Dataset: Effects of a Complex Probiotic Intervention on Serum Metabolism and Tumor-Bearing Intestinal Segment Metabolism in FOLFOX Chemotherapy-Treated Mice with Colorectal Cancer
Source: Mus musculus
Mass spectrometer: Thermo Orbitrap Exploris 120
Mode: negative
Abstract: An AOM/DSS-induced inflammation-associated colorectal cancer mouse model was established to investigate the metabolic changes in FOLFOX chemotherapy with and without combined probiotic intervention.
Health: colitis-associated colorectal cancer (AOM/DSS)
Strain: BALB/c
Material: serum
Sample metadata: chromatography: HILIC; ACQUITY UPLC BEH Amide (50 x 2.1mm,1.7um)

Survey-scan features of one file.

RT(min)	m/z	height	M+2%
0.43	79.957	4.7e5	-
0.44	263.164	1.1e6	-
0.44	231.076	1.1e6	-
0.44	831.499	1.0e6	-
0.44	501.393	7.3e5	-
0.44	146.965	7.2e5	-
0.44	101.060	6.0e5	-
0.44	219.174	4.4e5	-
0.45	555.439	1.4e6	-
0.45	447.346	8.1e5	-
0.45	503.409	7.9e5	-
0.45	267.159	7.8e5	-
0.45	445.331	6.8e5	-
0.45	362.240	6.5e5	-
0.45	477.393	6.5e5	-
0.45	475.378	5.1e5	-
0.45	449.362	4.3e5	-
0.46	243.195	1.6e6	-
0.46	443.173	1.4e6	-
0.46	164.034	1.0e6	-
0.46	155.107	9.2e5	-
0.46	347.185	6.5e5	-
0.46	76.970	4.9e5	-
0.46	253.180	3.9e5	-
0.46	379.224	2.4e5	-
0.47	178.843	1.2e6	-
0.47	429.299	1.1e6	-
0.47	213.149	1.0e6	-
0.47	297.133	9.7e5	-
0.47	99.008	4.3e5	-
0.47	415.147	3.2e5	-
0.47	419.314	2.9e5	-
0.47	808.517	2.8e5	-
0.48	242.048	1.6e6	-
0.48	184.822	1.4e6	-
0.48	180.826	1.4e6	-
0.48	959.608	1.2e6	-
0.48	180.841	1.2e6	-
0.48	395.161	1.1e6	-
0.48	198.798	1.1e6	-
0.48	840.493	1.0e6	-
0.48	393.163	1.0e6	-
0.48	162.840	1.0e6	-
0.48	174.055	9.8e5	-
0.48	158.844	9.6e5	-
0.48	725.555	8.5e5	-
0.48	142.917	8.3e5	-
0.48	140.919	7.8e5	-
0.48	862.480	6.7e5	-
0.48	860.478	6.3e5	-
0.48	449.149	6.2e5	-
0.48	200.796	5.5e5	-
0.48	196.800	5.3e5	-
0.48	284.053	5.3e5	-
0.48	783.479	5.1e5	-
0.48	303.958	4.8e5	-
0.48	711.538	4.2e5	-
0.48	243.964	4.0e5	-
0.48	153.019	3.9e5	-
0.48	163.896	3.6e5	-
0.48	912.506	2.3e5	-
0.49	273.974	1.3e6	-
0.49	987.639	1.3e6	-
0.49	551.302	9.6e5	-
0.49	890.508	9.5e5	-
0.49	529.424	8.0e5	-
0.49	140.986	7.5e5	-
0.49	888.507	6.7e5	-
0.49	789.506	5.8e5	-
0.49	433.140	5.3e5	-
0.49	224.032	5.2e5	-
0.49	431.142	5.1e5	-
0.49	697.522	4.5e5	-
0.49	1011.639	4.4e5	-
0.49	241.966	4.1e5	-
0.49	197.042	4.0e5	-
0.49	141.091	3.8e5	-
0.49	240.006	3.8e5	-
0.49	983.608	3.7e5	-
0.49	884.478	3.2e5	-
0.49	194.012	3.0e5	-
0.51	271.976	1.5e6	-
0.51	258.963	1.5e6	-
0.51	871.688	1.3e6	-
0.51	256.965	1.3e6	-
0.51	423.237	1.3e6	-
0.51	154.947	7.2e5	-
0.51	281.174	5.6e5	-
0.51	869.672	5.5e5	-
0.51	900.631	4.8e5	-
0.51	163.112	4.6e5	-
0.51	886.479	4.4e5	-
0.51	248.092	3.8e5	-
0.51	229.180	3.4e5	-
0.51	210.007	3.3e5	-
0.51	758.475	2.5e5	-
0.51	761.475	2.2e5	-
0.51	224.762	2.2e5	-
0.51	208.064	1.8e5	-
0.51	843.656	1.7e5	-
0.52	496.272	1.6e6	-
0.52	410.985	8.7e5	-
0.52	125.035	7.0e5	-
0.52	473.362	6.6e5	-
0.52	385.149	4.5e5	-
0.52	228.953	3.9e5	-
0.52	226.955	3.2e5	-
0.52	222.764	2.7e5	-
0.52	167.851	2.4e5	-
0.53	761.579	1.7e6	12
0.53	846.577	9.5e5	-
0.53	172.957	6.8e5	-
0.53	178.050	5.5e5	-
0.53	767.532	5.2e5	-
0.53	792.528	3.3e5	-
0.53	784.520	2.6e5	-
0.53	451.377	2.1e5	-
0.54	819.550	1.3e6	-
0.54	217.002	1.2e6	-
0.54	155.001	1.1e6	-
0.54	531.298	1.1e6	-
0.54	156.990	6.7e5	-
0.54	168.102	6.3e5	-
0.54	792.575	5.8e5	-
0.54	119.016	5.1e5	-
0.54	145.036	4.0e5	-
0.54	146.965	3.7e5	-
0.54	926.606	3.5e5	-
0.54	201.024	3.3e5	-
0.54	127.076	2.8e5	-
0.54	169.849	2.7e5	-
0.54	227.164	2.6e5	-
0.54	789.607	2.6e5	-
0.54	471.346	2.4e5	-
0.54	155.061	2.1e5	-
0.55	151.051	1.5e6	-
0.55	904.641	1.4e6	-
0.55	880.642	1.2e6	-
0.55	215.164	1.2e6	-
0.55	907.663	1.1e6	-
0.55	147.029	1.1e6	-
0.55	295.154	5.5e5	-
0.55	151.947	5.3e5	-
0.55	255.046	5.2e5	-
0.55	227.128	4.1e5	-
0.55	271.100	4.0e5	-
0.55	653.508	3.3e5	-
0.55	334.209	3.0e5	-
0.55	213.975	2.7e5	-
0.56	912.571	1.1e6	-
0.56	180.033	7.7e5	-
0.56	238.985	4.4e5	-
0.56	211.071	3.9e5	-
0.56	203.081	3.7e5	-
0.57	99.178	1.7e6	-
0.57	895.578	1.6e6	24
0.57	248.079	1.3e6	-
0.57	349.200	9.9e5	-
0.57	99.290	9.1e5	-
0.57	327.107	7.6e5	-
0.57	96.735	6.7e5	-
0.57	89.175	5.6e5	-
0.57	293.086	5.5e5	-
0.57	431.190	4.6e5	-
0.57	175.097	4.0e5	-
0.57	187.097	3.3e5	-
0.58	952.587	1.7e6	-
0.58	832.618	1.5e6	-
0.58	86.172	1.3e6	-
0.58	96.288	9.4e5	-
0.58	788.557	8.6e5	-
0.58	523.252	8.2e5	-
0.58	86.508	8.0e5	-
0.58	347.185	7.7e5	-
0.58	201.112	7.2e5	-
0.58	834.634	6.9e5	-
0.58	943.598	6.6e5	-
0.58	967.597	6.1e5	-
0.58	89.399	5.4e5	-
0.58	96.399	5.1e5	-
0.58	307.201	4.5e5	-
0.58	457.330	4.3e5	-
0.58	759.515	3.0e5	-
0.58	240.035	2.9e5	-
0.58	124.971	2.0e5	-
0.59	924.557	1.7e6	-
0.59	809.622	1.6e6	-
0.59	83.057	1.6e6	-
0.59	764.556	1.6e6	-
0.59	926.568	1.5e6	-
0.59	577.481	1.4e6	-
0.59	954.602	1.4e6	-
0.59	86.284	1.3e6	-
0.59	83.170	1.1e6	-
0.59	83.505	1.1e6	-
0.59	535.398	9.8e5	-
0.59	744.493	8.5e5	-
0.59	956.619	8.1e5	-
0.59	992.629	7.9e5	-
0.59	336.147	7.3e5	-
